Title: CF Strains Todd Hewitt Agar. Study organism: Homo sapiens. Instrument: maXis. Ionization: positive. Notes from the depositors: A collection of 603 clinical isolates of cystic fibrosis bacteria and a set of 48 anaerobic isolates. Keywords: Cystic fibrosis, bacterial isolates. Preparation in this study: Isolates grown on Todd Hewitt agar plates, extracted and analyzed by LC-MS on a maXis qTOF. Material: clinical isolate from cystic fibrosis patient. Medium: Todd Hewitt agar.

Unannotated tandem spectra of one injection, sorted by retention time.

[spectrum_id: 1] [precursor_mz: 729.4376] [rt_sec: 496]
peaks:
729.437; 100%
315.105; 26%
583.379; 21%
199.167; 12%
437.324; 12%
531.280; 11%
438.328; 11%
184.074; 10%
591.532; 8%
177.157; 8%
239.158; 7%
133.079; 7%
169.046; 7%
333.108; 7%

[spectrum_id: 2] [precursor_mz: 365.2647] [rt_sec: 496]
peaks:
256.298; 100%
254.285; 72%
144.176; 34%
165.143; 29%
203.058; 23%
141.073; 22%
156.194; 22%
114.093; 20%
309.866; 20%
324.323; 20%
206.171; 19%
289.114; 19%
173.197; 19%
156.172; 19%

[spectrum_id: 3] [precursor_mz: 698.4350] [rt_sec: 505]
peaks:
698.439; 100%
360.228; 26%
409.264; 19%
638.420; 19%
639.417; 15%
360.293; 14%
432.345; 14%
289.155; 12%
332.951; 12%
366.223; 12%
349.184; 12%
235.079; 12%
244.144; 12%
383.184; 12%

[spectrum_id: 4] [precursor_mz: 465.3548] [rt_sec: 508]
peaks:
465.356; 100%
257.074; 12%
89.063; 11%
135.040; 10%
208.140; 10%
308.185; 10%
407.193; 10%
262.177; 10%
285.049; 10%
296.232; 10%
197.127; 10%
271.126; 10%
151.120; 9%
354.236; 9%

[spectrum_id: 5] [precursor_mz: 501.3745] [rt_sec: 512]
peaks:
501.373; 100%
223.063; 18%
270.792; 16%
179.067; 14%
147.078; 12%
237.998; 11%
161.060; 10%
136.111; 10%
223.136; 10%
458.296; 10%
91.070; 10%
181.087; 9%
123.078; 9%
320.279; 9%

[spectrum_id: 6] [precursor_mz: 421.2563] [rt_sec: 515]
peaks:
171.138; 100%
421.256; 17%
153.052; 12%
172.136; 12%
191.984; 9%
418.206; 8%
251.161; 8%
142.078; 8%
153.074; 8%
253.191; 8%
208.126; 8%
226.188; 7%
350.675; 7%
351.171; 7%

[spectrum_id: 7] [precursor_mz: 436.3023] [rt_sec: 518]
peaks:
436.302; 100%
324.180; 21%
136.116; 14%
388.271; 14%
335.003; 14%
212.052; 13%
264.153; 13%
278.170; 13%
201.158; 13%
307.000; 12%
324.004; 12%
325.184; 12%
266.719; 11%
252.150; 11%

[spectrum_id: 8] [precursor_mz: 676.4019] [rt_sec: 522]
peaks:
676.402; 100%
616.381; 23%
260.165; 22%
306.169; 17%
307.171; 12%
288.153; 10%
617.384; 10%
267.120; 9%
336.183; 9%
324.177; 9%
616.269; 7%
251.129; 7%
360.209; 7%
295.117; 6%

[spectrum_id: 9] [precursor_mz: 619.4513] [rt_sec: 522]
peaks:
108.085; 100%
175.131; 41%
117.091; 29%
233.171; 27%
617.234; 26%
137.102; 24%
373.186; 22%
115.075; 21%
367.267; 19%
291.211; 16%
99.084; 15%
166.123; 14%
237.076; 13%
159.149; 13%

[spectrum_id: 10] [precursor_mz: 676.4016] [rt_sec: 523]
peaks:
676.403; 100%
306.169; 37%
616.377; 22%
564.267; 17%
288.149; 15%
260.161; 15%
504.247; 14%
617.385; 13%
658.461; 12%
455.072; 11%
290.359; 11%
619.297; 11%
103.078; 10%
374.135; 10%

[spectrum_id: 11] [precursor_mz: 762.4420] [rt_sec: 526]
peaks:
762.437; 100%
184.070; 37%
332.186; 28%
702.419; 23%
760.498; 18%
759.483; 18%
281.145; 16%
385.784; 16%
109.108; 16%
275.118; 16%
185.074; 16%
405.318; 15%
503.346; 15%
728.341; 15%

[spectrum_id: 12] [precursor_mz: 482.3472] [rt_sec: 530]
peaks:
236.129; 100%
190.123; 32%
163.115; 27%
254.137; 22%
208.133; 18%
218.115; 14%
237.132; 14%
121.100; 13%
172.110; 12%
321.208; 11%
144.960; 11%
219.126; 11%
325.196; 11%
145.103; 11%

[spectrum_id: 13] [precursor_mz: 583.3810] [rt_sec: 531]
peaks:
583.382; 100%
421.253; 81%
437.323; 50%
307.199; 36%
239.159; 31%
385.222; 30%
283.262; 26%
422.261; 21%
280.154; 18%
234.148; 17%
386.231; 15%
353.209; 13%
262.102; 12%
267.188; 12%

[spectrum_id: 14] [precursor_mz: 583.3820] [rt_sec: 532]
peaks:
421.256; 100%
583.381; 81%
422.259; 31%
437.319; 31%
239.164; 23%
283.259; 19%
385.223; 18%
211.130; 17%
317.179; 15%
335.197; 14%
386.213; 13%
307.201; 13%
413.241; 12%
282.139; 12%

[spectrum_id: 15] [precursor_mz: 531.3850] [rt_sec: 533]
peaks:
177.087; 100%
193.119; 47%
281.170; 32%
309.203; 19%
178.087; 19%
413.296; 17%
148.059; 13%
232.086; 12%
191.103; 12%
353.230; 12%
175.036; 12%
283.179; 12%
221.104; 11%
475.290; 11%

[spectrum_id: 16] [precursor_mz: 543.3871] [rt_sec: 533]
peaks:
543.387; 100%
225.072; 12%
483.344; 11%
48.006; 11%
540.340; 11%
401.305; 11%
139.040; 10%
168.897; 10%
184.882; 10%
222.081; 10%
230.109; 10%
228.096; 10%
150.064; 9%
305.205; 9%

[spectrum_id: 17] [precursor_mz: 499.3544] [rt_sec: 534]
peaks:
335.217; 100%
499.360; 93%
336.221; 25%
223.097; 20%
206.115; 18%
442.293; 15%
443.308; 12%
183.101; 12%
252.121; 12%
388.224; 11%
197.172; 10%
235.094; 10%
190.118; 10%
93.107; 9%

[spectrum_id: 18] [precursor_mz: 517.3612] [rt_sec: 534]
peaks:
517.362; 100%
405.233; 38%
275.169; 28%
303.168; 24%
515.384; 22%
195.068; 19%
515.397; 19%
461.303; 17%
248.123; 15%
213.081; 14%
304.151; 13%
247.105; 12%
276.156; 12%
406.240; 12%

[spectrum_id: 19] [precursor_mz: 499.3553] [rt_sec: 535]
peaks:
499.361; 100%
335.218; 57%
205.124; 12%
387.221; 12%
188.112; 10%
442.295; 10%
496.350; 10%
186.889; 9%
102.066; 8%
209.113; 8%
390.189; 8%
207.095; 8%
254.197; 8%
140.969; 8%

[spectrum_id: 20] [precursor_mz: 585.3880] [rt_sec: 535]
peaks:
421.255; 100%
585.384; 71%
422.259; 62%
583.384; 54%
317.185; 37%
335.202; 29%
271.178; 28%
528.332; 28%
260.128; 24%
293.169; 22%
526.359; 19%
473.260; 18%
437.323; 16%
309.130; 16%

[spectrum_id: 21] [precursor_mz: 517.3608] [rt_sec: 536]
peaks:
517.364; 100%
303.168; 39%
149.058; 31%
515.394; 26%
405.231; 24%
406.241; 19%
275.169; 17%
304.156; 17%
248.089; 16%
248.122; 16%
276.155; 15%
297.110; 14%
161.058; 13%
213.075; 13%

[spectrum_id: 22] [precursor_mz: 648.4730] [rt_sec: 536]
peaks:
646.426; 100%
233.173; 49%
361.213; 36%
117.092; 28%
159.140; 24%
157.117; 23%
108.085; 18%
115.070; 18%
600.949; 18%
118.099; 17%
335.199; 17%
137.104; 17%
291.202; 17%
262.191; 16%

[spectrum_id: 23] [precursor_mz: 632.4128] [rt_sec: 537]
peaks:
632.412; 100%
460.266; 30%
572.394; 21%
573.393; 17%
520.287; 12%
630.406; 12%
629.412; 8%
348.139; 7%
576.388; 7%
461.267; 7%
308.145; 6%
521.290; 6%
463.228; 5%
290.140; 4%

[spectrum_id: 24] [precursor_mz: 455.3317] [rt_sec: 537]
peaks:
455.333; 100%
259.128; 24%
407.325; 18%
125.062; 16%
149.130; 16%
109.068; 15%
262.173; 15%
453.276; 15%
181.078; 15%
177.066; 14%
86.097; 14%
327.221; 13%
339.331; 13%
349.269; 13%

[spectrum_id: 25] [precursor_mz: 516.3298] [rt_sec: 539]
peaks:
516.328; 100%
248.129; 66%
456.309; 61%
405.236; 41%
344.176; 40%
404.207; 36%
297.099; 35%
275.177; 29%
193.048; 29%
149.060; 29%
331.236; 27%
219.170; 26%
264.157; 26%
237.108; 25%

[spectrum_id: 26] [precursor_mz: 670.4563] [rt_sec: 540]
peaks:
670.453; 100%
157.100; 36%
361.207; 28%
233.175; 27%
332.180; 23%
255.158; 20%
273.694; 20%
447.285; 20%
117.092; 17%
343.206; 17%
421.269; 17%
603.406; 17%
608.449; 17%
215.136; 16%

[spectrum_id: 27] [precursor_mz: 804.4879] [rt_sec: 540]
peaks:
804.488; 100%
801.493; 50%
802.482; 39%
536.003; 15%
595.378; 14%
438.198; 13%
632.279; 13%
692.332; 12%
251.126; 12%
137.057; 11%
372.174; 11%
445.326; 11%
517.353; 11%
380.271; 11%

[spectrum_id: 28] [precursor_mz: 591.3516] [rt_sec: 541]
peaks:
591.354; 100%
263.128; 39%
281.138; 29%
531.337; 28%
350.157; 22%
235.131; 21%
589.418; 18%
286.141; 16%
245.118; 16%
264.132; 15%
482.070; 12%
117.086; 10%
282.160; 10%
233.151; 10%

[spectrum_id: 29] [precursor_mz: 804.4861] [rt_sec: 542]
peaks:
804.489; 100%
465.345; 22%
744.466; 21%
745.464; 21%
684.459; 21%
521.349; 17%
660.164; 15%
346.789; 15%
802.488; 15%
240.111; 15%
796.040; 15%
215.022; 15%
548.740; 15%
663.534; 15%

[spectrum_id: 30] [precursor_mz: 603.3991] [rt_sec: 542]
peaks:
603.400; 100%
543.378; 35%
544.379; 20%
409.273; 19%
491.274; 15%
325.212; 14%
223.147; 12%
361.212; 11%
362.202; 11%
274.139; 10%
301.189; 9%
390.203; 9%
269.148; 8%
522.394; 8%

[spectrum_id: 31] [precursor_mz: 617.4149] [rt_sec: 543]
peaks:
617.414; 100%
505.295; 32%
557.391; 29%
417.268; 22%
423.282; 20%
333.138; 17%
535.407; 16%
478.335; 15%
312.164; 15%
558.397; 14%
85.033; 14%
446.261; 14%
391.227; 14%
334.132; 13%

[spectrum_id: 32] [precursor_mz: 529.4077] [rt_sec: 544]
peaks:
529.405; 100%
219.093; 23%
233.138; 21%
156.060; 19%
79.898; 16%
445.326; 16%
420.246; 15%
190.091; 15%
268.200; 15%
205.080; 15%
148.110; 14%
178.087; 14%
214.894; 14%
195.068; 14%

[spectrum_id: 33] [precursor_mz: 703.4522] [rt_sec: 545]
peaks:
703.456; 100%
644.431; 55%
643.427; 54%
699.499; 28%
563.500; 25%
449.299; 25%
621.434; 22%
564.495; 21%
337.171; 20%
701.593; 19%
206.095; 18%
166.100; 18%
688.112; 17%
295.289; 17%

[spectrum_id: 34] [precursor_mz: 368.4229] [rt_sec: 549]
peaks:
368.420; 100%
324.318; 15%
167.141; 14%
295.233; 14%
189.113; 13%
109.099; 12%
121.098; 11%
257.016; 11%
178.044; 10%
256.118; 10%
326.330; 10%
349.331; 10%
130.068; 9%
143.982; 9%

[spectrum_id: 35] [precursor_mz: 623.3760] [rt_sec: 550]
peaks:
623.376; 100%
421.254; 43%
621.360; 33%
239.095; 26%
193.084; 19%
510.246; 19%
511.250; 18%
509.229; 18%
280.154; 17%
237.071; 17%
260.178; 16%
567.301; 15%
267.079; 14%
422.334; 13%

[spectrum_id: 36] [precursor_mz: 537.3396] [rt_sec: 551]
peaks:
537.340; 100%
535.325; 54%
213.074; 40%
236.130; 29%
282.285; 22%
278.138; 19%
237.110; 16%
237.071; 13%
426.204; 13%
267.131; 12%
147.048; 12%
214.075; 11%
139.078; 10%
151.042; 10%

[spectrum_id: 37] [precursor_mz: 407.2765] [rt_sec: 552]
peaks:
295.149; 100%
407.277; 45%
183.025; 45%
296.158; 29%
296.184; 22%
245.223; 20%
295.187; 14%
135.003; 13%
360.353; 13%
102.867; 13%
184.057; 12%
193.120; 12%
184.033; 10%
233.147; 10%

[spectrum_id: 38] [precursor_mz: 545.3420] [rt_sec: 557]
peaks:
233.111; 100%
177.086; 84%
205.079; 60%
403.242; 26%
234.114; 20%
215.097; 20%
267.156; 15%
127.939; 14%
382.219; 14%
143.108; 13%
320.108; 13%
399.773; 13%
132.099; 13%
193.121; 13%

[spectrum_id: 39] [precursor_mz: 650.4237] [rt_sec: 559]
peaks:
650.423; 100%
590.402; 92%
568.419; 62%
591.402; 56%
284.151; 38%
456.292; 38%
569.422; 37%
478.279; 30%
647.433; 22%
457.300; 20%
344.171; 20%
508.398; 19%
326.162; 19%
304.150; 18%

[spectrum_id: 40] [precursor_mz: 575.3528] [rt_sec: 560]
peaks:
575.354; 100%
573.421; 44%
460.260; 43%
572.393; 38%
463.229; 32%
461.304; 22%
462.275; 22%
516.347; 17%
79.066; 17%
143.108; 17%
207.109; 16%
226.125; 16%
382.989; 16%
109.104; 16%

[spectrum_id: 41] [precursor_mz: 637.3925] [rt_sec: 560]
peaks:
211.095; 100%
637.393; 77%
292.152; 28%
635.377; 21%
212.103; 17%
525.270; 16%
334.160; 15%
577.385; 14%
353.123; 11%
442.271; 11%
205.088; 11%
336.181; 10%
251.089; 10%
271.110; 10%

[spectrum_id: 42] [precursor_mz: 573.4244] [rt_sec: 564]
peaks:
573.418; 100%
349.173; 54%
461.304; 42%
463.224; 42%
571.373; 41%
462.300; 30%
352.106; 21%
463.296; 21%
176.070; 20%
177.092; 19%
376.171; 19%
517.325; 18%
357.348; 17%
265.117; 17%

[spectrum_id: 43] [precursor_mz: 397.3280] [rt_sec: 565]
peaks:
397.325; 100%
369.260; 12%
85.062; 12%
173.008; 11%
184.897; 11%
140.064; 10%
107.083; 10%
85.082; 9%
55.912; 8%
185.879; 8%
230.185; 8%
255.203; 7%
329.242; 7%
215.185; 6%

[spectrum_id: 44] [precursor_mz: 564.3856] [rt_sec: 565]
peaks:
504.365; 100%
564.388; 99%
370.260; 69%
482.383; 67%
392.237; 56%
505.366; 42%
258.132; 37%
393.247; 34%
371.255; 21%
451.224; 21%
391.213; 20%
452.260; 18%
259.135; 16%
347.186; 15%

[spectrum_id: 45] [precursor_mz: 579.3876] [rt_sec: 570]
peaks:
579.387; 100%
577.371; 65%
465.246; 40%
496.394; 26%
467.259; 25%
353.122; 17%
87.044; 14%
537.412; 14%
446.254; 13%
468.262; 13%
407.261; 13%
467.351; 13%
142.090; 13%
540.325; 12%

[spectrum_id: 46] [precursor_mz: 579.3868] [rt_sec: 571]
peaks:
579.386; 100%
577.372; 81%
465.242; 28%
467.259; 19%
353.119; 11%
468.263; 10%
466.248; 9%
272.155; 8%
466.857; 8%
449.260; 8%
294.179; 7%
139.073; 7%
337.142; 6%
448.220; 6%

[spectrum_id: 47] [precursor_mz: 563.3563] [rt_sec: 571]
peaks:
563.357; 100%
503.337; 35%
197.079; 31%
258.129; 30%
482.376; 30%
504.372; 25%
504.339; 24%
151.074; 21%
505.369; 19%
282.283; 16%
179.072; 16%
196.960; 15%
286.144; 14%
370.256; 14%

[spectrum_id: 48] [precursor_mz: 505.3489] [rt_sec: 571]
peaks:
505.349; 100%
503.342; 46%
393.226; 43%
503.278; 22%
391.207; 16%
249.108; 16%
279.086; 14%
96.923; 13%
145.103; 13%
197.083; 13%
177.167; 13%
465.299; 13%
154.081; 12%
229.121; 12%

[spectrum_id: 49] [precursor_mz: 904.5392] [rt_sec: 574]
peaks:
904.541; 100%
844.530; 18%
902.519; 16%
608.031; 16%
206.143; 15%
280.203; 15%
332.171; 15%
359.154; 14%
481.254; 14%
537.310; 14%
600.335; 13%
87.044; 13%
242.924; 13%
526.937; 12%

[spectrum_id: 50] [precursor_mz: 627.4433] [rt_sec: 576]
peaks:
280.153; 100%
463.301; 74%
262.141; 70%
234.149; 69%
266.137; 48%
223.065; 32%
570.375; 27%
205.122; 27%
355.071; 23%
299.060; 22%
464.310; 22%
335.216; 21%
207.137; 21%
309.136; 21%

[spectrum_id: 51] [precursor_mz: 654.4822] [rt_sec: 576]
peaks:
652.413; 100%
651.408; 99%
627.470; 60%
654.478; 59%
225.111; 47%
628.473; 46%
591.400; 35%
218.150; 34%
318.127; 31%
312.140; 27%
256.082; 26%
266.135; 26%
245.138; 25%
279.079; 25%

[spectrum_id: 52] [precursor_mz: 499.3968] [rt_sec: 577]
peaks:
499.398; 100%
87.043; 5%
423.246; 5%
221.072; 5%
231.263; 5%
266.180; 4%
230.807; 4%
358.166; 4%
193.082; 4%
119.086; 4%
102.094; 4%
270.152; 4%
255.998; 3%
440.502; 3%

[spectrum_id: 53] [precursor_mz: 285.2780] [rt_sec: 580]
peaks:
175.061; 100%
186.056; 79%
188.069; 28%
147.067; 28%
146.059; 25%
176.067; 24%
219.752; 17%
174.944; 14%
131.064; 14%
129.071; 14%
90.922; 14%
94.077; 12%
202.087; 12%
174.059; 12%

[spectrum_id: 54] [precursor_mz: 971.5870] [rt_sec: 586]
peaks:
971.586; 100%
259.168; 87%
897.491; 55%
260.172; 44%
967.608; 41%
939.588; 37%
261.176; 32%
163.050; 27%
938.591; 26%
560.384; 26%
660.477; 26%
766.435; 25%
478.215; 23%
533.341; 23%

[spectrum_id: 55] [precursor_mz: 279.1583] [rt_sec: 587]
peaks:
149.023; 100%
121.030; 44%
224.130; 14%
137.884; 12%
176.060; 12%
190.079; 12%
84.082; 11%
193.098; 10%
132.076; 10%
196.112; 9%
122.037; 9%
88.092; 8%
218.111; 8%
186.129; 8%

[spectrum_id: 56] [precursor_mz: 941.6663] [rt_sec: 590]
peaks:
551.391; 100%
552.393; 44%
413.266; 17%
553.396; 10%
414.267; 5%
549.375; 3%
363.247; 3%
552.471; 2%
452.476; 2%
552.522; 2%
552.209; 2%

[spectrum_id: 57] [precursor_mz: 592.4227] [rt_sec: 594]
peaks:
199.131; 100%
190.121; 59%
286.146; 56%
378.227; 37%
332.215; 34%
304.154; 32%
490.353; 30%
287.144; 27%
592.414; 26%
360.217; 20%
188.105; 19%
305.158; 18%
200.133; 18%
413.264; 18%

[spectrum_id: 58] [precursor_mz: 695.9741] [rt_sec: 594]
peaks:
551.508; 100%
87.045; 96%
552.508; 66%
229.142; 59%
203.126; 54%
693.481; 44%
200.120; 32%
692.441; 28%
694.421; 28%
695.969; 27%
692.432; 27%
692.500; 26%
169.127; 24%
408.197; 24%

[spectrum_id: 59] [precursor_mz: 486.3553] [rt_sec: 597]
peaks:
486.354; 100%
374.232; 52%
301.988; 13%
262.104; 12%
151.147; 11%
377.187; 9%
122.134; 9%
334.050; 9%
483.803; 9%
159.122; 9%
167.071; 9%
247.807; 9%
121.099; 8%
244.097; 8%

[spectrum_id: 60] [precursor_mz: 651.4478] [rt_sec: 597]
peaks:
651.450; 100%
649.427; 50%
486.354; 37%
538.331; 36%
509.344; 29%
648.420; 29%
588.395; 22%
539.341; 22%
353.232; 21%
336.225; 21%
281.137; 20%
391.209; 19%
408.195; 17%
344.187; 17%

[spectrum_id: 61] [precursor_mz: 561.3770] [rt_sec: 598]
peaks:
561.376; 100%
237.111; 30%
559.380; 26%
449.252; 22%
362.238; 17%
558.436; 12%
386.268; 10%
209.115; 9%
235.129; 8%
559.514; 8%
450.255; 7%
343.280; 7%
179.073; 7%
203.179; 7%

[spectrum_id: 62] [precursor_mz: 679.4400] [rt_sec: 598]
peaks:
477.318; 100%
677.421; 77%
679.440; 62%
239.090; 33%
577.455; 28%
637.481; 25%
338.337; 22%
465.331; 21%
478.317; 19%
313.164; 18%
619.409; 17%
618.400; 17%
219.062; 16%
363.264; 15%

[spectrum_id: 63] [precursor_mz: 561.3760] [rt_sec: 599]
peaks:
561.371; 100%
237.113; 65%
559.380; 22%
449.253; 22%
559.454; 18%
263.126; 15%
451.271; 14%
289.192; 13%
179.173; 11%
478.818; 11%
559.518; 11%
242.838; 10%
227.139; 10%
282.279; 10%

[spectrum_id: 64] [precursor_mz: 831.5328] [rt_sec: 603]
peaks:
831.534; 100%
771.511; 36%
749.525; 22%
828.520; 20%
304.147; 18%
680.435; 18%
829.550; 16%
89.066; 14%
801.184; 14%
421.220; 13%
762.505; 13%
158.163; 12%
291.234; 12%
656.398; 11%

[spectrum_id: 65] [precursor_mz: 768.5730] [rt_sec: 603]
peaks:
765.479; 100%
663.495; 91%
766.476; 69%
577.459; 58%
664.501; 57%
283.118; 40%
477.327; 35%
491.349; 30%
369.192; 29%
115.074; 29%
429.257; 27%
388.247; 26%
578.461; 25%
219.100; 24%

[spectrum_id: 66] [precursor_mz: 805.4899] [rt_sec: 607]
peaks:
415.176; 100%
527.300; 92%
471.238; 67%
416.178; 29%
563.225; 26%
528.301; 25%
472.241; 23%
731.421; 20%
675.352; 19%
581.240; 17%
529.305; 16%
676.352; 14%
564.225; 13%
417.179; 13%

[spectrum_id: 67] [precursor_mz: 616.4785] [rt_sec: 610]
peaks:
616.486; 100%
345.216; 65%
213.074; 63%
211.058; 42%
286.178; 39%
504.345; 38%
391.220; 32%
332.194; 31%
168.079; 29%
327.143; 29%
195.067; 29%
177.056; 28%
152.067; 28%
270.142; 28%

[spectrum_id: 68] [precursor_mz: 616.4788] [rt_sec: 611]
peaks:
177.090; 100%
265.179; 39%
616.485; 36%
309.201; 33%
229.068; 32%
193.122; 29%
213.076; 27%
199.128; 27%
345.218; 26%
286.181; 22%
205.151; 20%
195.140; 20%
324.257; 19%
133.084; 18%

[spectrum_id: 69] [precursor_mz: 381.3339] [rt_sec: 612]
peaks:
381.334; 100%
128.032; 14%
202.087; 12%
237.135; 12%
247.032; 12%
191.180; 11%
176.063; 11%
314.080; 11%
321.134; 11%
251.233; 9%
319.298; 8%
180.119; 7%
214.252; 7%
338.348; 7%

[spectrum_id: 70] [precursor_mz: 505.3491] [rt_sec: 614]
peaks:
505.350; 100%
393.223; 61%
503.284; 22%
457.274; 18%
252.874; 16%
445.323; 13%
394.234; 13%
442.911; 13%
503.393; 13%
239.956; 12%
105.066; 11%
361.164; 11%
466.315; 11%
246.145; 9%

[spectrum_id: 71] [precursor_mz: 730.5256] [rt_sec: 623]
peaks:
730.527; 100%
618.415; 16%
239.053; 13%
728.500; 12%
727.970; 12%
619.393; 12%
259.073; 11%
289.115; 10%
290.181; 10%
526.386; 10%
613.915; 10%
457.197; 9%
118.084; 9%
264.183; 9%

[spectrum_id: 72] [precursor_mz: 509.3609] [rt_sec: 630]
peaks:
509.360; 100%
397.235; 14%
507.342; 9%
398.237; 4%
184.887; 4%
469.323; 4%
507.387; 4%
408.790; 4%
225.027; 4%
109.102; 3%
134.999; 3%
177.067; 3%
177.989; 3%
243.015; 3%

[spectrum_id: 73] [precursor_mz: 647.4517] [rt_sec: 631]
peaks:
647.456; 100%
587.552; 15%
645.491; 14%
124.075; 11%
609.294; 11%
588.427; 11%
244.284; 11%
423.190; 10%
536.331; 10%
289.781; 10%
517.307; 9%
280.200; 9%
418.258; 9%
183.099; 9%

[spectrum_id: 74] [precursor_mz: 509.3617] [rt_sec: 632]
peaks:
509.361; 100%
397.239; 16%
285.107; 7%
184.889; 7%
398.236; 6%
482.315; 4%
205.094; 4%
172.119; 4%
205.057; 4%
395.359; 4%
398.321; 4%
363.785; 4%
100.082; 4%
176.070; 4%

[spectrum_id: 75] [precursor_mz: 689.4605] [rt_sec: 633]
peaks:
689.459; 100%
309.132; 15%
263.123; 13%
235.130; 12%
687.481; 10%
686.462; 10%
514.310; 9%
619.438; 7%
626.437; 7%
264.155; 6%
333.208; 6%
310.132; 6%
551.502; 6%
686.797; 6%

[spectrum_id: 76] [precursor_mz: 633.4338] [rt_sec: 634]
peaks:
633.435; 100%
521.305; 38%
631.408; 28%
177.088; 21%
574.448; 21%
631.467; 20%
409.186; 17%
199.124; 15%
131.075; 14%
254.217; 14%
134.094; 13%
563.383; 13%
455.325; 13%
154.084; 12%

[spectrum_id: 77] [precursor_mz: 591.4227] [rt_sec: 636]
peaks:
591.422; 100%
377.266; 62%
588.552; 44%
407.272; 39%
408.279; 18%
589.546; 18%
237.144; 15%
395.268; 14%
378.270; 10%
272.129; 10%
589.353; 10%
588.889; 9%
465.285; 8%
132.985; 8%

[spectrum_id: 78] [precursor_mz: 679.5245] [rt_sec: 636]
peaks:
391.258; 100%
677.410; 68%
621.413; 43%
679.519; 38%
392.264; 32%
409.271; 30%
521.392; 29%
237.086; 26%
519.358; 25%
279.132; 25%
622.411; 23%
353.210; 23%
314.203; 21%
285.818; 20%

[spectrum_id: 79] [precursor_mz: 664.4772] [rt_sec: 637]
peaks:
664.476; 100%
552.353; 71%
662.492; 37%
234.148; 34%
334.203; 23%
508.360; 20%
661.458; 19%
396.229; 19%
585.422; 18%
492.341; 17%
549.358; 17%
509.377; 17%
216.137; 17%
436.293; 16%

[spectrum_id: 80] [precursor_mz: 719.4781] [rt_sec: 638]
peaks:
719.476; 100%
577.522; 34%
715.512; 31%
716.521; 22%
717.403; 20%
717.489; 20%
221.085; 16%
519.359; 15%
717.433; 15%
690.893; 14%
157.127; 14%
689.519; 14%
391.262; 13%
239.236; 12%

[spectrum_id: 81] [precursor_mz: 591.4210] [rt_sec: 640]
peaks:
588.549; 100%
591.428; 96%
589.561; 27%
307.161; 22%
419.311; 20%
588.374; 19%
419.276; 18%
404.294; 17%
116.077; 16%
387.257; 16%
407.277; 15%
379.364; 15%
342.772; 14%
327.395; 14%

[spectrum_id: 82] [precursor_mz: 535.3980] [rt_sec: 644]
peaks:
282.279; 100%
535.401; 60%
299.305; 37%
283.278; 28%
281.290; 28%
423.270; 22%
421.251; 11%
424.276; 11%
362.156; 9%
262.100; 9%
532.364; 9%
447.241; 9%
254.255; 9%
378.295; 9%

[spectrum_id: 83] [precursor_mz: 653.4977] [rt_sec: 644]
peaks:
653.494; 100%
147.074; 12%
650.464; 12%
519.416; 11%
372.197; 11%
173.116; 11%
450.219; 11%
422.339; 11%
187.061; 11%
371.233; 10%
264.264; 10%
418.178; 10%
206.081; 10%
609.921; 10%

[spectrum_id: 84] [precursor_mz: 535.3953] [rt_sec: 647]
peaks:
535.394; 100%
282.276; 94%
299.300; 36%
281.289; 30%
533.378; 25%
422.262; 25%
283.283; 24%
533.486; 20%
423.266; 19%
421.252; 17%
474.359; 17%
349.229; 17%
96.086; 13%
414.355; 13%

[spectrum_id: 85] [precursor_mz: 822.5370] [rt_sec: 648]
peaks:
820.532; 100%
819.518; 69%
822.542; 68%
818.650; 52%
819.657; 32%
283.116; 29%
818.565; 28%
820.662; 20%
761.531; 17%
323.114; 16%
628.423; 15%
366.153; 15%
509.374; 14%
550.186; 14%

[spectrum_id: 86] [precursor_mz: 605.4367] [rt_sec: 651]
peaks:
605.433; 100%
603.404; 50%
377.263; 18%
421.283; 14%
143.082; 11%
603.255; 11%
371.162; 10%
218.916; 10%
157.090; 10%
283.273; 10%
493.307; 10%
602.806; 10%
381.177; 10%
603.204; 10%

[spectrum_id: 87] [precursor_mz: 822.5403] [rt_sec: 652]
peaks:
822.540; 100%
820.541; 69%
819.522; 50%
819.651; 43%
818.573; 30%
283.116; 30%
265.106; 26%
761.523; 24%
818.651; 20%
760.522; 19%
762.531; 17%
237.104; 15%
323.109; 12%
820.650; 12%

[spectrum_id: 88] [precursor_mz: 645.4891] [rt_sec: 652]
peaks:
177.088; 100%
378.228; 71%
337.237; 60%
265.173; 46%
286.141; 39%
469.348; 26%
463.301; 25%
332.214; 23%
190.120; 22%
135.002; 21%
645.490; 19%
447.298; 18%
470.340; 18%
389.183; 17%

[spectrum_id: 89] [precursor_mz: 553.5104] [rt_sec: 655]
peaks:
313.250; 100%
553.509; 37%
550.748; 23%
314.252; 23%
551.757; 12%
551.474; 7%
263.253; 6%
315.251; 6%
271.323; 6%
343.926; 6%
551.527; 6%
538.774; 5%
312.242; 5%
551.003; 5%

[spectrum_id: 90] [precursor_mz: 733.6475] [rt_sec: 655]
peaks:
730.683; 100%
733.650; 83%
731.686; 59%
729.672; 6%
694.518; 5%
206.196; 5%
117.115; 5%
730.805; 5%
716.512; 4%
251.061; 4%
257.156; 4%
158.998; 4%
717.535; 4%
87.065; 4%

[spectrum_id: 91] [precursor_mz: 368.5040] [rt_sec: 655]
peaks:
318.143; 100%
116.075; 86%
324.225; 83%
184.929; 79%
185.928; 69%
219.147; 69%
232.986; 60%
301.273; 59%
323.220; 59%
324.391; 57%
162.082; 51%
193.829; 40%
183.219; 36%
